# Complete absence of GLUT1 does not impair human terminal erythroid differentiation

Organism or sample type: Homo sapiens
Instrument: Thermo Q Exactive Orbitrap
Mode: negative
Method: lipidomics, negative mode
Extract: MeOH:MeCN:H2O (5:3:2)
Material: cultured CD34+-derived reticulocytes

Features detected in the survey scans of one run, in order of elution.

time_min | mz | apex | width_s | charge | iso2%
0.97 | 182.8608 | 1.3e5 | 32 | - | -
0.97 | 208.8482 | 5.9e4 | 33 | - | -
0.97 | 478.1981 | 2.6e4 | 4 | - | -
0.97 | 210.1130 | 1.5e4 | 16 | - | -
0.97 | 149.0597 | 1.4e4 | 39 | - | -
0.97 | 193.1590 | 1.1e5 | 4 | - | -
0.97 | 179.8561 | 5.4e4 | 32 | - | -
0.97 | 134.8956 | 2.4e4 | 12 | - | -
0.97 | 377.1553 | 2.3e4 | 5 | - | -
0.97 | 371.0660 | 2.1e4 | 57 | - | -
0.97 | 208.0973 | 1.7e4 | 3 | - | -
0.98 | 197.1539 | 1.6e5 | 4 | 1 | -
0.98 | 249.1858 | 1.2e5 | 4 | 1 | -
0.98 | 241.1442 | 1.1e5 | 4 | - | -
0.98 | 351.1341 | 9.6e4 | 4 | - | -
0.98 | 457.1821 | 4.4e4 | 4 | - | -
0.98 | 353.1315 | 3.4e4 | 4 | - | -
0.98 | 167.1067 | 2.8e4 | 11 | - | -
0.98 | 294.1928 | 2.4e4 | 2 | - | -
0.98 | 468.0562 | 2.2e4 | 2 | - | -
0.98 | 184.0512 | 2.0e4 | 3 | - | -
0.98 | 218.1293 | 1.3e4 | 4 | - | -
0.99 | 329.1524 | 1.9e5 | 4 | 1 | 33
0.99 | 393.1011 | 1.9e5 | 4 | 1 | -
0.99 | 192.1146 | 1.6e5 | 5 | 1 | -
0.99 | 291.1602 | 1.4e5 | 4 | 1 | 100
0.99 | 356.1715 | 1.2e5 | 5 | 1 | -
0.99 | 185.5543 | 1.0e5 | 4 | - | -
0.99 | 587.3591 | 9.2e4 | 3 | 1 | -
0.99 | 211.1083 | 9.2e4 | 68 | - | -
0.99 | 378.1531 | 8.5e4 | 5 | - | -
0.99 | 219.1748 | 4.2e4 | 3 | - | -
0.99 | 218.0943 | 3.6e4 | 4 | - | -
0.99 | 367.1078 | 3.4e4 | 4 | - | -
0.99 | 410.1139 | 3.2e4 | 3 | - | -
0.99 | 205.1226 | 3.0e4 | 3 | - | -
0.99 | 471.0555 | 2.6e4 | 4 | - | -
0.99 | 413.1347 | 2.5e4 | 2 | - | -
0.99 | 473.2390 | 2.5e4 | 3 | - | -
0.99 | 1177.1781 | 2.3e4 | 30 | - | -
0.99 | 138.0184 | 2.0e4 | 38 | - | -
0.99 | 215.1284 | 1.8e4 | 14 | - | -
0.99 | 473.1556 | 1.7e4 | 3 | - | -
1.00 | 178.8581 | 1.9e5 | 34 | - | -
1.00 | 135.8936 | 1.0e5 | 24 | - | -
1.00 | 210.8483 | 8.3e4 | 33 | - | -
1.00 | 177.0911 | 4.0e4 | 5 | - | -
1.00 | 297.1708 | 3.6e4 | 4 | - | -
1.00 | 361.1635 | 3.3e4 | 4 | - | -
1.00 | 150.8885 | 2.3e4 | 30 | - | -
1.00 | 469.0547 | 2.1e4 | 2 | - | -
1.00 | 159.9381 | 2.1e4 | 59 | - | -
1.00 | 213.8466 | 1.8e4 | 30 | - | -
1.00 | 465.0567 | 1.6e4 | 2 | - | -
1.00 | 1117.2105 | 1.5e4 | 12 | - | -
1.00 | 198.1241 | 1.2e4 | 4 | - | -
1.00 | 968.1943 | 2.5e4 | 22 | - | -
1.00 | 227.1397 | 2.3e4 | 46 | - | -
1.00 | 289.1669 | 1.5e4 | 24 | - | -
1.01 | 293.6984 | 4.3e4 | 4 | - | -
1.01 | 292.6508 | 3.2e4 | 5 | - | -
1.01 | 240.8706 | 2.2e4 | 29 | - | -
1.01 | 270.2520 | 1.7e4 | 28 | - | -
1.01 | 263.1514 | 1.6e4 | 17 | - | -
1.01 | 201.1489 | 1.5e4 | 4 | - | -
1.02 | 145.0859 | 2.2e4 | 62 | - | -
1.02 | 1115.2102 | 1.6e4 | 2 | - | -
1.03 | 225.1604 | 1.8e4 | 26 | - | -
1.03 | 238.1556 | 1.7e4 | 4 | - | -
1.04 | 289.0331 | 2.1e4 | 6 | - | -
1.04 | 174.9332 | 1.8e4 | 56 | - | -
1.04 | 245.1057 | 1.5e4 | 2 | - | -
1.04 | 376.1013 | 1.6e4 | 5 | - | -
1.04 | 145.0508 | 1.5e4 | 9 | - | -
1.04 | 246.1008 | 1.3e4 | 7 | - | -
1.05 | 209.1178 | 2.2e4 | 9 | - | -
1.06 | 284.1617 | 1.9e4 | 57 | - | -
1.06 | 349.0542 | 1.8e4 | 5 | - | -
1.06 | 1176.1780 | 1.5e4 | 4 | - | -
1.06 | 194.8532 | 2.7e4 | 21 | - | -
1.07 | 180.8551 | 6.2e4 | 33 | - | -
1.07 | 320.0622 | 5.6e4 | 10 | - | -
1.07 | 328.0586 | 4.3e4 | 8 | - | -
1.07 | 238.0893 | 4.0e4 | 10 | - | -
1.07 | 190.8550 | 2.3e4 | 32 | - | -
1.07 | 286.2028 | 1.7e4 | 2 | - | -
1.07 | 216.8480 | 1.7e4 | 8 | - | -
1.07 | 212.9272 | 1.5e4 | 4 | - | -
1.08 | 239.1285 | 1.9e5 | 4 | 1 | -
1.08 | 254.0894 | 2.1e4 | 15 | - | -
1.08 | 342.0443 | 1.9e4 | 5 | - | -
1.08 | 357.0503 | 1.6e4 | 5 | - | -
1.08 | 238.1193 | 1.6e4 | 12 | - | -
1.08 | 200.1286 | 1.3e4 | 25 | - | -
1.08 | 606.0745 | 1.4e5 | 9 | - | -
1.08 | 176.8581 | 1.4e5 | 33 | - | -
1.08 | 295.0500 | 1.2e5 | 7 | - | -
1.08 | 322.0689 | 8.5e4 | 9 | - | -
1.08 | 196.8538 | 4.5e4 | 15 | - | -
1.08 | 341.1088 | 4.4e4 | 9 | - | -
